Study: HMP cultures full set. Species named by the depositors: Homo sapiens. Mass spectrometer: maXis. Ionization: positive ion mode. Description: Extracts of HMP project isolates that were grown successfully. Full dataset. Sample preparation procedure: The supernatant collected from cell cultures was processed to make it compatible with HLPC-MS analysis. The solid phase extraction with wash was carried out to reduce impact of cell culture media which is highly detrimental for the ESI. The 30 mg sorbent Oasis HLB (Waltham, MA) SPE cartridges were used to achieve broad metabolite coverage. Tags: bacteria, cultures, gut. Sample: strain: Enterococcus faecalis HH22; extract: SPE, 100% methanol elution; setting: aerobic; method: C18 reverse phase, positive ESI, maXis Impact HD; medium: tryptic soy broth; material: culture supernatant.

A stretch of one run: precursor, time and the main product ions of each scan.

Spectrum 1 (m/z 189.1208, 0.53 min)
      mass      Abund
---------------------
   75.0481          5
   86.0893         65
  132.0967         70
  143.1131        100
  144.1176          6
  171.1067          7
  189.1225         25

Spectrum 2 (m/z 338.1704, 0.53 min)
      mass      Abund
---------------------
   84.0358         72
   84.0727         10
   86.0897         29
  102.0476        100
  110.0630          5
  112.0796         26
  116.0665          5
  120.0744         11
  130.0441         64
  148.0551         75
  157.1034          7
  169.0954          5
  173.0877         11
  181.0940          7
  186.1227          5
  195.0741          5
  195.1113          4
  199.1076         12
  207.1081         11
  209.0977          5
  241.0795         34
  241.1273         28
  244.1652          4
  258.1556         28
  259.0897         16
  269.1253         12
  286.1486         45
  304.6914         14

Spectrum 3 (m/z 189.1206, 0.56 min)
      mass      Abund
---------------------
   86.0885         53
  132.0960        100
  143.1138         57
  171.1117          5
  189.1205         22

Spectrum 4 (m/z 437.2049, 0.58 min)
      mass      Abund
---------------------
  136.0703         23
  203.1003        100
  204.1035          7
  207.1105         13

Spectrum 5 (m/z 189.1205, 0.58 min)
      mass      Abund
---------------------
   86.0882         42
   96.0175          4
  105.0633          6
  132.0974        100
  134.1574          5
  140.0411          7
  143.1127         53
  144.1150         14
  161.0621          7
  171.1111          4
  179.0888          5
  189.1202         18

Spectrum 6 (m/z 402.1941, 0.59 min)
      mass      Abund
---------------------
   84.0369         24
   84.0729         91
  102.0490         25
  129.0955         17
  130.0445         21
  139.0818          8
  148.0561        100
  157.0923          9
  185.0911         13
  189.0838          6
  217.0785         12
  235.0925         28
  240.1309         11
  245.0769          7
  258.1424         14
  279.1333          7
  285.1496          7
  314.1352         15
  314.6663          8
  327.1704         10
  332.1440         35
  355.1653          7
  356.1474          7
  373.1694         19
  384.1778          8
  384.6725         12
  393.1905         24
  393.6885          9

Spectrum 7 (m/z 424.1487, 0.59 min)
      mass      Abund
---------------------
   84.0365         78
   85.0205          8
   85.0358         10
   87.0486          5
   98.9780          5
  101.0656         13
  102.0483         20
  103.0489          7
  120.0748        100
  121.0776          8
  130.0442         47
  147.0718         59
  153.0630         17
  165.0974         14
  170.0935          5
  180.0732          5
  181.0583         15
  186.0876         15
  198.0816         10
  199.0720          9
  241.0837         19
  258.1054          6
  259.1097         10
  276.1348         23
  277.1230          6
  282.1129          6
  328.1245         10
  349.1261          7

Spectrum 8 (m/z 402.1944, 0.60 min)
      mass      Abund
---------------------
   84.0357         29
   84.0727         94
  101.1016          9
  102.0487         46
  129.0958         40
  130.0445         26
  148.0565        100
  157.0909         17
  167.0785         10
  185.0891         14
  217.0804         15
  235.0907         62
  258.1441         21
  279.1339         15
  285.1517         12
  305.6658         13
  306.1652         11
  314.1342         12
  314.6713         14
  327.1660         10
  332.1438         32
  333.1470          9
  344.1464         11
  356.1483         11
  373.1729         15
  384.1808         10
  384.6754         14
  393.1877         34

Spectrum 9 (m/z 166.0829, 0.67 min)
      mass      Abund
---------------------
   84.9519          5
  103.0483         16
  107.0404          6
  120.0750        100
  121.0779         10
  149.0599          6
  166.0831         29

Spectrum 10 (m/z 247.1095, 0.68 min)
      mass      Abund
---------------------
   79.0464         13
   84.0718         17
   86.0896         61
   87.0868         12
  104.0462        100
  105.0503         17
  107.0410         18
  110.0638         21
  115.9980         14
  116.0662         95
  120.0758         16
  132.0974         45
  134.0616         13
  148.0685         12
  157.0941         12
  158.0899         16
  182.0970         14
  189.0841         14
  195.0722         18
  199.1015         19
  201.1209         82
  202.1310         19
  209.1414         16
  212.0706         12
  215.0978         12
  227.1115         14
  232.1470         13
  244.1534         13

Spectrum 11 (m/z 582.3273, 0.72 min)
      mass      Abund
---------------------
   84.0359          5
   84.0725         11
  129.0608          5
  129.0967         46
  130.1003          4
  215.1370         15
  222.1232          2
  240.1322          9
  368.1915          4
  465.2509          2
  582.3282        100

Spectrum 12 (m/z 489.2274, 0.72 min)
      mass      Abund
---------------------
   84.0367         32
   84.0726         14
   86.0891         11
  101.0654          8
  102.0477         18
  129.0976         15
  130.0809         12
  131.1132          6
  140.0653         16
  147.1095          6
  168.0620          8
  181.0570          9
  185.0884         15
  199.0689         10
  203.0999        100
  204.1003          7
  217.0805         16
  231.0965         40
  232.0986          6
  245.0762         13
  245.1130         19
  262.1390         14
  346.1323          7
  373.1747         11
  390.2011         17
  449.6928          8
  480.2194          9
  489.2284         16

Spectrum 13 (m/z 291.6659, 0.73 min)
      mass      Abund
---------------------
   84.0362         79
   84.0731         45
   85.0807          7
  111.0806          4
  118.0783          9
  129.0647          9
  129.0974        100
  195.0725          6
  195.1118          7
  211.1147          5
  215.1382         30
  223.0673          5
  226.1559          4
  232.1210          4
  240.1062          9
  240.1321         29
  242.1407          4
  254.1483         10
  260.1497         44
  261.1535          6
  283.1527         13

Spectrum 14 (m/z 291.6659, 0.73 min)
      mass      Abund
---------------------
   84.0369         76
   84.0719         35
   85.0382          6
  101.0984          6
  118.0804         32
  120.0732          6
  129.0588          8
  129.0969        100
  130.0914          5
  157.1273          5
  169.1294          7
  191.1152          6
  209.0650          5
  212.1007          5
  215.1370         39
  216.1358          7
  239.1511          5
  240.0961          4
  240.1359         24
  241.1354          6
  254.1488          5
  260.1503         45
  261.1602          4
  283.1529         15

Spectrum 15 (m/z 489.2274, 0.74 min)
      mass      Abund
---------------------
   84.0360         47
   84.0727         32
   86.0884         22
  101.0638         13
  102.0466         13
  129.0991          9
  130.0832         11
  131.1134          9
  140.0675         34
  147.1099         22
  168.0602         12
  185.0885          9
  187.0684         11
  199.0706         11
  203.1003        100
  204.1022         13
  213.0849         13
  217.0798         30
  231.0950         69
  245.0757         17
  245.1112         48
  262.1360         21
  346.1275         17
  356.1072          9
  372.1839          9
  390.1976         11
  480.2227          9
  489.2306         17

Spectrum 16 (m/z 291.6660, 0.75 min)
      mass      Abund
---------------------
   75.0471          5
   84.0042          5
   84.0368         76
   84.0719         32
   85.0768         13
   86.0889          8
  111.0877          8
  118.0806         28
  120.0756         27
  129.0602         22
  129.0965        100
  130.0599          6
  130.1028          5
  139.0806          8
  167.0681          5
  169.1295         11
  191.1174         29
  192.1138          6
  194.0900          6
  195.1114          5
  215.1371         50
  219.1145          7
  223.1139         11
  226.1529          5
  240.0975          6
  240.1334         43
  260.1465         56
  283.1520         18

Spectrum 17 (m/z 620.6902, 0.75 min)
      mass      Abund
---------------------
   84.0364         27
   86.0888         25
   88.0308         19
  101.0638          9
  102.0477         33
  130.0448         51
  133.0543          9
  143.0749         11
  147.0719         97
  148.0759         10
  153.0618          9
  171.0726         17
  181.0586         10
  185.0505         19
  199.0702         10
  201.1208        100
  227.0658         15
  228.0962         17
  229.1157         26
  244.0948         13
  245.0764         21
  262.1019         60
  263.1074         16
  351.1282          9
  514.2148          9
  554.1896         12
  562.6923         10
  563.1841          9

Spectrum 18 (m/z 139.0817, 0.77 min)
      mass      Abund
---------------------
   94.0538          2
   96.0606          2
  108.0627          3
  109.0692         15
  110.0724          2
  120.0399          2
  120.0582          2
  121.0691         32
  122.0734          2
  139.0819        100

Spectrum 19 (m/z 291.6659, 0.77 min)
      mass      Abund
---------------------
   84.0366         65
   84.0735         25
  113.0685          6
  117.9063          6
  118.0776         12
  120.0736         18
  129.0640         15
  129.0963        100
  130.0602          8
  130.0999         14
  166.0810         12
  167.0792         12
  171.1143          6
  187.1104          9
  189.1295          6
  191.1127         17
  215.1367         37
  216.1405         10
  219.0767          6
  223.1028         11
  239.1494          8
  240.0898          7
  240.1348         21
  256.0908          6
  260.1529         47
  269.1564          6
  285.1096          7
  290.1532         10

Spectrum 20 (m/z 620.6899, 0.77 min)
      mass      Abund
---------------------
   84.0359         22
   88.0317         17
  101.0607         11
  102.0481         15
  130.0442         57
  133.0554         17
  147.0738         71
  156.0979         14
  157.1025          8
  163.0539          8
  181.0612          7
  185.0514          9
  201.1210        100
  203.0970          9
  217.0837         10
  227.0533         17
  228.0931         20
  229.1152         35
  244.0899         13
  245.0741         21
  262.1037         55
  263.1112         10
  264.1101          8
  278.1112          7
  287.9498          8
  297.1135          8
  325.1127         10
  498.6625         11

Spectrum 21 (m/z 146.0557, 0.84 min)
      mass      Abund
---------------------
   91.0466          9
  117.0504         11
  118.0586         97
  146.0553        100

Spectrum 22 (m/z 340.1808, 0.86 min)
      mass      Abund
---------------------
   84.0372         17
   86.0895         23
  101.0633          7
  110.0650        100
  111.0516          7
  111.0665          5
  115.0800          8
  123.0494          6
  130.0449         13
  147.0729         32
  148.0746          6
  155.0893         35
  158.0890          6
  186.0848          8
  221.1002          8
  227.1015         37
  244.1258         83
  245.1312         12
  248.1120          9
  249.0997         23
  260.1117         12
  266.1234         36
  287.1239          9
  288.1116         20
  289.1080          7
  305.1348         32
  323.1479         38
  324.1503         11

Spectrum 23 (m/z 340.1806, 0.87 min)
      mass      Abund
---------------------
   84.0366         11
   86.0882         24
  101.0623          9
  110.0650        100
  111.0706          7
  115.0801          8
  130.0444         18
  147.0715         22
  155.0888         29
  176.0779          7
  186.0842          8
  221.1006          4
  227.1010         35
  228.1023          5
  244.1271         59
  245.1342          7
  248.1127          9
  249.0965         11
  260.1104          5
  266.1238         35
  267.1322          5
  288.1080         19
  289.1133          5
  305.1373         14
  323.1457         40
  324.1531          6

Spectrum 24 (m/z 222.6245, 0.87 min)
      mass      Abund
---------------------
   84.0149          7
   84.0381         59
   85.0353         10
   86.0880         40
   90.9387          6
   98.0567          8
  101.0599          6
  102.0501          6
  106.0639          5
  115.0408          7
  115.0799         25
  128.1018          6
  130.0437        100
  132.0746          6
  136.0914         21
  148.0533          8
  166.1142          8
  167.1327          7
  170.1505          8
  173.1245         67
  177.1109          6
  183.0834          6
  183.1450         10
  184.0931         16
  191.1094         16
  196.1248          8
  201.1187         39
  211.1443          7

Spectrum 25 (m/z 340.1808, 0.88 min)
      mass      Abund
---------------------
   83.0524         11
   84.0359         13
   86.0892         25
  101.0638         16
  110.0640        100
  111.0653          8
  115.0810          9
  123.0487          5
  130.0435         25
  143.1139          5
  147.0721         39
  155.0896         39
  176.0803          6
  186.0854          6
  221.1031          7
  227.1014         38
  244.1279         85
  245.1322          9
  248.1111          6
  249.0977         21
  260.1135         10
  266.1239         43
  287.1270          7
  288.1087         20
  299.1693          8
  305.1340         17
  323.1467         57
  324.1495          7

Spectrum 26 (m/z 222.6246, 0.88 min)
      mass      Abund
---------------------
   84.0365         76
   85.0419          6
   86.0892         32
   96.0734          5
   98.9991          5
  102.0464         13
  115.0815         23
  126.0822          4
  130.0439        100
  131.0463         12
  140.9656          4
  158.1091          6
  159.9665          5
  162.0517          5
  166.1184         12
  173.1256         40
  182.9909          7
  184.1023          6
  189.0689          5
  196.0740          5
  198.9697          5
  199.1021          5
  201.1203         25
  202.1250          7

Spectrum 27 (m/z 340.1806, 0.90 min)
      mass      Abund
---------------------
   83.0554          5
   84.0361         13
   86.0892         21
   93.0368          6
  101.0627          6
  110.0645        100
  111.0677          5
  130.0452         18
  147.0712         31
  148.0796          6
  155.0892         31
  158.0813          6
  186.0857          8
  221.1000         11
  227.1035         46
  244.1285         98
  249.0977         16
  253.1664          5
  260.1197          5
  266.1248         49
  271.1743          6
  287.1273         11
  288.1081         19
  305.1361         15
  306.1299          7
  309.1444          5
  323.1471         59
  324.1519          7

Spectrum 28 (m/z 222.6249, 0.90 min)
      mass      Abund
---------------------
   84.0363         44
   85.0381          5
   86.0861         12
   87.0917          8
   98.0546          6
  110.0642          5
  115.0783         21
  127.0867         11
  128.0946          5
  130.0441        100
  131.0465          8
  136.0908         11
  141.0933          4
  167.0813          5
  173.1251         31
  174.1244          6
  184.1406          4
  191.1099          5
  199.1038          5
  201.1216         15

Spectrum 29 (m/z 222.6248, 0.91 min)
      mass      Abund
---------------------
   84.0359         85
   84.0698          5
   86.0893         17
  101.0655          7
  102.0489          5
  115.0797         23
  120.0784          7
  130.0443        100
  131.0529          7
  136.0925          6
  159.9678          7
  173.1253         59
  174.1284         13
  177.0970          5
  184.0987          4
  191.1096          4
  201.0884          4
  201.1178         23
  202.0578          5

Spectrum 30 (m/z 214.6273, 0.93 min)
      mass      Abund
---------------------
   84.0365         92
   84.0701         12
   84.9534          7
   86.0886         63
   89.0679          7
   98.0520         13
  101.0639         18
  102.0471         15
  115.0834         25
  116.0691         16
  126.0472          7
  126.0803          7
  128.0939          7
  130.0453        100
  142.0503          8
  150.0823          7
  157.1303         59
  158.1360          7
  166.0584          7
  168.0968         21
  172.9262         19
  181.0812          7
  184.1288          7
  185.0907          7
  185.1263         26
  187.1112          8
  199.1051         14
  200.0923         10
